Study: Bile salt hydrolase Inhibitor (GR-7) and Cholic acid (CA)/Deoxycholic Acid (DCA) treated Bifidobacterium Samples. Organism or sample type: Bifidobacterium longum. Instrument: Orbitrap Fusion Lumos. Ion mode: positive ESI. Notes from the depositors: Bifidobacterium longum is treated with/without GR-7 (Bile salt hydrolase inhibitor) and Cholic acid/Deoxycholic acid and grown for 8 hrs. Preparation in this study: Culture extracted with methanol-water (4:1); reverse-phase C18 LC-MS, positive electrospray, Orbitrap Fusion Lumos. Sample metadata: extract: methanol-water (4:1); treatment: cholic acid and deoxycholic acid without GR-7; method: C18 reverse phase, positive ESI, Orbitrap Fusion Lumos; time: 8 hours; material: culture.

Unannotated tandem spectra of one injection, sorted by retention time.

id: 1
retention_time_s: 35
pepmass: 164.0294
peak_list:
  62.9817: 1000
  120.0032: 905
  164.0295: 454

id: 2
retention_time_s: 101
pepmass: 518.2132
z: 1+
peak_list:
  70.0651: 15
  110.0713: 11
  120.0808: 198
  178.0714: 11
  206.0664: 132
  216.0745: 16
  224.0769: 72
  242.0875: 130
  262.0801: 29
  280.0908: 15
  289.1188: 26
  307.1292: 19
  317.1140: 14
  325.1398: 16
  326.1237: 15
  335.1244: 119
  336.1079: 15
  353.1350: 279
  371.1457: 1000
  389.1561: 30

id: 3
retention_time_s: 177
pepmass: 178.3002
peak_list:
  75.0261: 1000
  75.0283: 378
  91.1186: 370
  95.0604: 484
  97.0547: 336
  123.1395: 296
  132.0807: 945
  135.8534: 349
  147.8659: 301

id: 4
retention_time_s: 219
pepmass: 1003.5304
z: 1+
peak_list:
  130.0498: 39
  140.0706: 22
  147.0765: 109
  168.0655: 12
  173.1286: 36
  185.0923: 11
  199.1076: 14
  203.1028: 72
  217.1185: 758
  226.1190: 10
  227.1027: 29
  231.0977: 141
  244.1293: 1000
  330.2029: 72
  344.1821: 77
  441.2353: 12
  444.2455: 380
  444.2813: 15
  560.2930: 333

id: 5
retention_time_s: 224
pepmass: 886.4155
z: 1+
peak_list:
  195.1126: 75
  199.1076: 83
  227.1023: 108
  228.1057: 37
  296.1235: 35
  324.1552: 191
  325.1584: 120
  340.1866: 41
  410.2471: 50
  437.2391: 59
  438.2427: 88
  522.2197: 57
  523.2219: 64
  551.2811: 43
  552.2836: 66
  574.2894: 50
  585.2868: 56
  586.2903: 86
  636.3062: 115
  653.3167: 71
  654.3164: 219
  670.3399: 286
  671.3427: 1000
  768.3571: 73
  851.3970: 61
  852.3800: 47
  869.4063: 82
  870.3900: 51

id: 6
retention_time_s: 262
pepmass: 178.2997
peak_list:
  75.0263: 369
  76.9095: 368
  95.0604: 1000
  108.1166: 377
  109.9872: 391
  132.0809: 421
  135.0200: 434
  141.1730: 391

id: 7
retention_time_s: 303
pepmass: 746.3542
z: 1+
peak_list:
  84.0812: 53
  86.0970: 29
  129.1031: 72
  130.0867: 38
  136.0768: 23
  147.0775: 32
  147.1138: 42
  167.0824: 44
  195.0775: 49
  217.1351: 216
  226.1564: 87
  227.1039: 31
  229.1559: 38
  233.1299: 33
  234.1327: 31
  244.1310: 324
  244.1674: 331
  245.1338: 115
  259.0761: 37
  261.1252: 46
  292.1310: 51
  356.1295: 42
  488.2872: 46
  504.2487: 100
  505.2526: 153
  528.2705: 32
  682.3607: 360
  746.3600: 1000

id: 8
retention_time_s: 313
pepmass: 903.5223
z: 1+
peak_list:
  104.0529: 37
  130.0864: 11
  183.1495: 59
  185.0923: 37
  203.1031: 17
  211.1444: 62
  229.1550: 1000
  316.1331: 30
  334.1433: 14
  342.2395: 458
  360.1958: 116
  431.1963: 12
  544.2802: 16
  562.2914: 373

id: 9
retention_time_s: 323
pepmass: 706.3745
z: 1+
peak_list:
  86.0970: 8
  180.0280: 26
  248.0912: 17
  253.1543: 9
  262.1545: 7
  265.1178: 15
  283.1288: 10
  304.2023: 6
  349.2237: 16
  350.2077: 40
  351.1661: 6
  359.2440: 7
  375.2397: 122
  420.2612: 6
  447.2249: 74
  449.2770: 27
  464.2515: 102
  477.2714: 8
  495.2824: 9
  546.3295: 7
  591.3521: 24
  592.3364: 73
  601.3727: 10
  617.3682: 185
  645.3638: 9
  662.3881: 6
  689.3532: 254
  706.3798: 1000

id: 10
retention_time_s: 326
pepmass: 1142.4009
peak_list:
  122.0798: 521
  127.8913: 525
  134.0371: 562
  144.1811: 619
  246.7557: 773
  258.2972: 775
  284.1224: 712
  520.8715: 838
  566.9086: 1000
  625.8132: 819
  756.2957: 754
  778.5905: 710
  864.4401: 838
  901.7723: 787

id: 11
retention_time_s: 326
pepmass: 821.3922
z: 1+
peak_list:
  150.0917: 86
  180.1024: 117
  216.1234: 113
  217.1342: 69
  221.1290: 134
  223.1449: 51
  226.1187: 45
  245.1138: 1000
  249.1240: 198
  251.1397: 98
  261.1240: 135
  279.1346: 214
  297.1452: 49
  315.1544: 49
  323.1725: 47
  428.2150: 157
  430.2303: 56
  489.2354: 791
  493.2456: 209
  505.2463: 69
  523.2561: 233
  527.2832: 615
  669.3243: 47
  737.3514: 467
  749.3512: 264
  767.3622: 471
  803.3805: 95
  821.3817: 319

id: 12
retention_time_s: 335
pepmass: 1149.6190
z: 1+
peak_list:
  120.0809: 27
  143.1182: 12
  171.1133: 15
  217.1339: 141
  245.1137: 814
  268.1661: 62
  316.1664: 21
  344.1985: 15
  387.2397: 64
  392.1825: 52
  415.2348: 148
  489.1933: 14
  489.2354: 567
  489.2766: 19
  512.2869: 15
  560.2733: 26
  659.3407: 1000
  965.0038: 11

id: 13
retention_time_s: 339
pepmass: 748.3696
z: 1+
peak_list:
  84.0812: 37
  101.1079: 11
  102.0554: 8
  104.0534: 8
  116.0714: 13
  120.0816: 12
  129.1031: 50
  130.0871: 27
  147.1138: 46
  167.0826: 34
  185.0934: 47
  209.1300: 10
  217.1350: 97
  226.1566: 70
  233.0970: 52
  244.1673: 320
  245.1301: 41
  261.0921: 83
  340.1353: 20
  358.1457: 24
  376.1712: 10
  391.2372: 35
  477.2203: 12
  488.2904: 111
  505.2150: 12
  619.3326: 28
  730.3639: 88
  748.3750: 1000

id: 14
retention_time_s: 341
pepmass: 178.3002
peak_list:
  61.0106: 446
  79.9321: 274
  88.0937: 344
  91.0542: 376
  94.9879: 272
  95.0602: 380
  105.0697: 1000
  133.0475: 277
  147.1850: 282
  159.9012: 278

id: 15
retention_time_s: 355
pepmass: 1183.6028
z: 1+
peak_list:
  126.0548: 38
  183.1492: 135
  195.1129: 46
  202.0173: 34
  211.1441: 72
  215.1389: 44
  294.1817: 43
  308.1971: 82
  312.1921: 37
  391.2341: 48
  409.2446: 56
  514.2877: 38
  537.3038: 63
  610.3591: 35
  620.3414: 107
  638.3521: 135
  639.3185: 82
  740.3643: 69
  834.4731: 64
  850.4140: 30
  852.4839: 760
  868.4265: 78
  951.4614: 87
  952.4465: 31
  965.5722: 32
  969.4728: 321
  1165.5947: 88
  1183.6052: 1000

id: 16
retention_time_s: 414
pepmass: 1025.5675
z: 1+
peak_list:
  120.0806: 142
  126.0548: 44
  217.1335: 129
  218.1369: 65
  245.1132: 40
  245.1286: 74
  342.1816: 95
  343.1846: 69
  427.2709: 36
  428.2739: 56
  455.2658: 77
  456.2686: 96
  457.2716: 58
  472.2926: 43
  473.2956: 56
  487.2752: 36
  583.3248: 94
  584.3280: 172
  585.3306: 160
  654.4050: 39
  655.4065: 47
  684.3992: 47
  781.4620: 67
  782.4648: 202
  783.4672: 458
  827.4307: 73
  828.4338: 446
  829.4369: 1000

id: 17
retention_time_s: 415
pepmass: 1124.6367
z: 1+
peak_list:
  120.0809: 103
  126.0552: 28
  167.1183: 23
  195.1133: 37
  217.1341: 133
  227.1032: 23
  229.1189: 23
  245.1291: 93
  342.1824: 135
  344.1828: 63
  358.2138: 48
  425.2198: 25
  427.2719: 93
  453.2148: 23
  454.2312: 42
  455.2668: 173
  472.2421: 54
  472.2935: 95
  486.2729: 59
  554.3362: 23
  555.3314: 57
  583.3262: 298
  653.4049: 51
  654.4003: 31
  682.3951: 58
  781.4640: 486
  926.5024: 1000
  1124.6394: 598

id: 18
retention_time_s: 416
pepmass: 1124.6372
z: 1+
peak_list:
  120.0809: 98
  195.1132: 31
  217.1340: 100
  218.1374: 41
  245.1290: 59
  246.1323: 31
  342.1822: 77
  343.1854: 59
  344.1840: 46
  427.2715: 37
  428.2748: 42
  455.2668: 67
  456.2696: 81
  457.2727: 40
  472.2931: 38
  473.2962: 50
  556.3351: 35
  583.3256: 92
  584.3287: 155
  585.3314: 119
  654.4049: 34
  655.4066: 44
  781.4624: 76
  782.4655: 252
  783.4682: 364
  926.5008: 62
  927.5039: 389
  928.5063: 1000

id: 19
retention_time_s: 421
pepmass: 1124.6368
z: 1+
peak_list:
  120.0805: 104
  217.1335: 98
  218.1368: 43
  245.1283: 72
  246.1317: 53
  342.1815: 100
  343.1845: 76
  344.1837: 53
  427.2708: 52
  428.2740: 44
  455.2660: 88
  456.2690: 102
  457.2723: 41
  472.2921: 55
  473.2955: 59
  555.3322: 42
  556.3354: 43
  583.3250: 116
  584.3282: 201
  585.3309: 141
  683.3971: 39
  684.3989: 40
  781.4631: 59
  782.4651: 202
  783.4677: 309
  926.5015: 65
  927.5037: 366
  928.5063: 1000

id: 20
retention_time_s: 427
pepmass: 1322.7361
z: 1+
peak_list:
  120.0808: 48
  146.9676: 28
  169.1337: 34
  171.1130: 27
  197.1288: 32
  199.1080: 23
  217.1338: 56
  245.1288: 39
  280.1664: 21
  296.1974: 37
  298.1767: 72
  342.1820: 61
  358.2132: 27
  369.2508: 22
  397.2455: 79
  427.2712: 52
  455.2663: 104
  472.2929: 48
  478.3033: 18
  486.2724: 34
  496.3141: 42
  555.3302: 37
  583.3253: 197
  827.4312: 701
  926.5004: 63
  950.5736: 70
  1078.6320: 212
  1322.7384: 1000

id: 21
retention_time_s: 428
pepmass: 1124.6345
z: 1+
peak_list:
  120.0806: 145
  126.0549: 43
  171.1492: 26
  195.1128: 58
  199.1443: 31
  217.1336: 162
  245.1134: 44
  245.1285: 128
  342.1817: 161
  355.1620: 31
  358.2127: 53
  427.2710: 103
  455.2660: 233
  472.2927: 102
  486.2719: 61
  554.3342: 47
  555.3302: 67
  583.3249: 355
  639.3879: 31
  653.4022: 30
  654.3989: 32
  682.3926: 104
  752.4711: 141
  781.4615: 150
  827.4310: 870
  880.5305: 613
  926.5001: 311
  1124.6371: 1000

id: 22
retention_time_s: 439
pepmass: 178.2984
peak_list:
  91.0543: 877
  132.0807: 1000
  140.0150: 671
  150.0662: 742

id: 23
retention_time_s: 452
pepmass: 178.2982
peak_list:
  55.9954: 694
  105.0695: 1000
  123.0770: 739
  162.1197: 933

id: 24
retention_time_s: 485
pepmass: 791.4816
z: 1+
peak_list:
  89.9437: 33
  127.0263: 53
  152.1046: 67
  174.1057: 59
  181.0066: 64
  184.0861: 79
  184.1366: 78
  185.1078: 73
  195.0918: 73
  212.1183: 385
  229.1548: 264
  280.1808: 114
  316.1016: 74
  325.2029: 164
  353.1973: 410
  402.8247: 75
  439.2921: 121
  563.3355: 193
  791.4805: 1000

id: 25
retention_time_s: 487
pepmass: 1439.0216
peak_list:
  129.1017: 296
  227.7828: 321
  342.2088: 393
  564.9014: 381
  673.1215: 371
  692.7949: 348
  772.4674: 337
  942.8321: 420
  956.4880: 353
  1051.9226: 360
  1324.2472: 408
  1427.2462: 590
  1435.0052: 1000
  1436.3409: 466
  1436.5557: 831

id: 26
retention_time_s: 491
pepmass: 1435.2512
peak_list:
  132.1232: 179
  133.9276: 185
  157.1980: 211
  162.8060: 234
  239.7271: 290
  546.5337: 293
  549.7822: 288
  672.1995: 314
  1325.0247: 345
  1354.0428: 345
  1412.3191: 399
  1415.3099: 344
  1432.6329: 697
  1433.4630: 315
  1433.6364: 913
  1435.2574: 1000

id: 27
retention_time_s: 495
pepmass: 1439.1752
peak_list:
  135.1351: 182
  333.8182: 208
  397.2349: 306
  397.2672: 230
  416.8948: 249
  479.5401: 308
  725.7632: 269
  883.0165: 265
  954.8497: 262
  1329.0516: 297
  1417.6241: 383
  1435.2028: 417
  1436.1942: 378
  1437.4052: 1000

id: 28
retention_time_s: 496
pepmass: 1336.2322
peak_list:
  120.0805: 580
  176.9575: 630
  188.0729: 556
  227.0131: 627
  228.7601: 503
  228.9499: 495
  235.7899: 495
  249.2932: 528
  249.7840: 514
  301.8441: 636
  545.1752: 648
  551.8721: 562
  669.9226: 597
  1292.6368: 785
  1308.1436: 1000
  1327.3550: 704
  1330.0253: 947
  1331.3113: 793
  1331.7159: 706
  1333.8018: 809

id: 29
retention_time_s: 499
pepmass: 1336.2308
peak_list:
  120.0809: 322
  129.1024: 366
  174.7899: 370
  177.7846: 347
  178.2193: 359
  243.8854: 386
  342.1285: 439
  406.7711: 376
  414.6851: 469
  455.8507: 509
  456.9854: 434
  1111.5138: 449
  1306.4271: 626
  1324.5166: 667
  1332.3146: 1000
  1333.7345: 824

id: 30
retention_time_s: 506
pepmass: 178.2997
peak_list:
  56.5118: 48
  64.5996: 45
  82.6710: 44
  82.8565: 47
  88.2200: 45
  89.4648: 44
  89.6339: 48
  91.5493: 61
  105.4561: 44
  161.6592: 52
  178.2989: 1000

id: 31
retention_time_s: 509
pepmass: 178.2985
peak_list:
  69.9353: 1000

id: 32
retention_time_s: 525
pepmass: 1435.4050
peak_list:
  138.8391: 490
  166.0484: 516
  200.9651: 576
  212.0905: 675
  257.8705: 587
  334.4075: 718
  466.3073: 624
  480.7639: 622
  551.5031: 618
  884.2119: 671
  1063.6654: 644
  1430.0996: 915
  1432.4739: 1000
  1433.6370: 995

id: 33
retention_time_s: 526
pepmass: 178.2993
peak_list:
  55.0533: 896
  91.0541: 946
  143.9838: 1000
  171.1617: 890

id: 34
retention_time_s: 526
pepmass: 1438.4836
peak_list:
  298.0759: 573
  303.9495: 442
  496.2341: 538
  613.0773: 484
  689.7597: 545
  702.2451: 587
  1281.5325: 500
  1367.1266: 993
  1426.6206: 816
  1427.8922: 1000
  1435.0994: 628

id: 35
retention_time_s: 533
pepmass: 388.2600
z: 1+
peak_list:
  63.0713: 23
  81.1119: 26
  83.9251: 25
  109.8699: 26
  129.0923: 25
  304.2034: 42
  369.3952: 26
  388.2600: 1000

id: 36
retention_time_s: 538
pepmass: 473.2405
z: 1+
peak_list:
  80.9475: 1000
  415.2824: 46
  419.2532: 11
  437.2645: 784
  473.2414: 923

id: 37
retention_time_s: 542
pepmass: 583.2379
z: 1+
peak_list:
  88.9118: 68
  94.0090: 82
  134.0698: 68
  173.0489: 75
  228.0466: 117
  229.0555: 385
  230.0630: 172
  262.2177: 89
  356.1963: 79
  374.0847: 135
  437.6737: 83
  459.1158: 81
  583.2377: 1000

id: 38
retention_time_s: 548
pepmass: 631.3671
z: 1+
peak_list:
  100.0505: 157
  103.8623: 147
  110.0710: 198
  146.8779: 157
  235.1192: 208
  330.1928: 435
  361.7057: 164
  410.9550: 165
  416.9774: 149
  613.3555: 410
  631.3662: 1000

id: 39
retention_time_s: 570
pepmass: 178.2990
peak_list:
  91.0540: 608
  125.9308: 538
  127.8456: 609
  134.0964: 1000
  140.1122: 753

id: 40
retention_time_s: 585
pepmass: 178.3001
peak_list:
  54.9253: 884
  103.9313: 955
  150.0665: 1000

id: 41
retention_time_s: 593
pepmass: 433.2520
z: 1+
peak_list:
  143.1262: 46
  300.1821: 45
  340.9943: 50
  344.1769: 120
  348.1298: 56
  359.1992: 112
  375.1999: 131
  376.2021: 1000

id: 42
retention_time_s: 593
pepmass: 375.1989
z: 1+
peak_list:
  129.0168: 30
  139.0212: 43
  141.0167: 99
  147.0803: 30
  149.0957: 52
  153.0166: 55
  155.0320: 65
  157.0116: 78
  179.0520: 78
  180.0553: 85
  181.0477: 258
  181.0570: 43
  197.0790: 91
  211.0780: 78
  212.0813: 96
  213.0737: 275
  213.0847: 36
  289.1039: 47
  303.1371: 31
  304.1292: 46
  317.1362: 84
  320.1380: 52
  321.1316: 191
  343.1707: 54
  344.1758: 30
  345.1693: 557
  358.1959: 45
  360.1934: 1000

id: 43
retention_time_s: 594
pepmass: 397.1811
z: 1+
peak_list:
  172.9669: 784
  204.1534: 1000
  223.9712: 788
  283.8611: 805

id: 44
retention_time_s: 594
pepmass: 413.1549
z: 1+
peak_list:
  128.9493: 286
  238.7797: 310
  242.8595: 326
  405.8562: 345
  413.1544: 1000

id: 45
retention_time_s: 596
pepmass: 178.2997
peak_list:
  68.8858: 1000
  101.9975: 951
  112.9726: 996

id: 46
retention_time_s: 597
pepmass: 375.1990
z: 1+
peak_list:
  85.0247: 196
  88.8960: 153
  119.9852: 178
  126.0543: 236
  203.9939: 173
  209.1297: 220
  242.7947: 224
  275.1750: 271
  292.2019: 244
  293.1861: 498
  302.1867: 1000
  332.3081: 197
  359.1994: 262

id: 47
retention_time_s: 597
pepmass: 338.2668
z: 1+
peak_list:
  73.8050: 30
  87.0889: 30
  98.3650: 32
  140.4077: 33
  169.7886: 30
  178.2435: 34
  178.3001: 688
  178.3472: 34
  178.3669: 33
  338.2669: 1000

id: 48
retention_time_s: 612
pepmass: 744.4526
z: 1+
peak_list:
  87.0445: 123
  89.0602: 862
  91.0548: 94
  95.0498: 76
  103.0547: 85
  105.0705: 930
  121.0656: 1000
  131.0711: 106
  131.0863: 163
  133.0868: 848
  147.0816: 170
  149.0966: 76
  165.0924: 115
  175.0975: 119
  177.1135: 440
  193.1234: 76
  209.1185: 81
  221.1389: 86
  223.1132: 96
  225.1290: 104
  251.1443: 86
  265.1657: 81
  269.1555: 444
  313.1817: 120
  445.2601: 73
  623.3690: 110
  727.4313: 696
  744.4578: 746

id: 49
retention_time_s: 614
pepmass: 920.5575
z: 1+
peak_list:
  102.9216: 193
  103.1214: 208
  104.9474: 244
  121.0644: 450
  133.0859: 601
  209.2414: 363
  235.7589: 278
  269.1529: 417
  380.1632: 328
  402.2984: 343
  467.5732: 392
  920.5540: 1000

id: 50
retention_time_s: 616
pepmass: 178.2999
peak_list:
  64.0408: 894
  95.0491: 942
  126.0439: 985
  142.0899: 1000

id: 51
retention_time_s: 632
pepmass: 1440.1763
peak_list:
  145.0783: 459
  202.2287: 474
  244.8693: 526
  312.9102: 497
  328.7968: 688
  363.9862: 549
  543.2286: 645
  544.5640: 596
  648.0455: 605
  707.8561: 617
  749.1172: 783
  936.9459: 617
  950.4012: 685
  1044.4783: 668
  1089.1002: 732
  1203.3501: 652
  1286.1030: 634
  1434.7258: 1000
  1435.7145: 736
  1436.5909: 765
  1437.6959: 726
